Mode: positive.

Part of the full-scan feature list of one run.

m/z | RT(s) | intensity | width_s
595.168 | 301 | 5.5e1 | 5
209.154 | 301 | 4.5e1 | 3
577.280 | 301 | 2.7e1 | 3
102.088 | 301 | 2.2e1 | 4
115.966 | 301 | 1.8e1 | 20
111.976 | 302 | 1.9e1 | 4
185.984 | 302 | 1.3e1 | 5
565.159 | 302 | 2.3e1 | 4
201.008 | 303 | 2.2e1 | 12
311.120 | 303 | 1.1e1 | 4
341.134 | 303 | 1.6e1 | 5
100.509 | 303 | 1.3e1 | 22
589.182 | 304 | 5.5e1 | 3
559.171 | 304 | 2.3e1 | 4
207.068 | 304 | 1.2e1 | 3
110.018 | 305 | 2.4e1 | 5
562.032 | 305 | 1.5e1 | 3
169.975 | 306 | 1.8e1 | 7
838.743 | 307 | 4.1e1 | 4
358.271 | 307 | 3.9e1 | 4
177.051 | 307 | 2.4e1 | 4
139.981 | 307 | 1.3e1 | 5
159.972 | 307 | 1.1e1 | 4
551.179 | 308 | 1.2e1 | 5
757.198 | 308 | 1.0e1 | 5
186.956 | 308 | 3.3e1 | 12
158.005 | 308 | 1.2e1 | 5
143.955 | 308 | 1.2e1 | 7
128.951 | 309 | 4.9e1 | 4
588.326 | 310 | 3.6e1 | 3
111.981 | 310 | 2.3e1 | 16
639.187 | 311 | 6.1e1 | 3
800.174 | 311 | 4.2e1 | 5
169.979 | 311 | 1.3e1 | 4
110.015 | 312 | 1.9e1 | 5
111.516 | 312 | 1.0e1 | 4
357.129 | 313 | 3.7e1 | 3
112.016 | 314 | 2.4e1 | 13
416.266 | 314 | 1.5e1 | 3
201.012 | 314 | 1.4e1 | 3
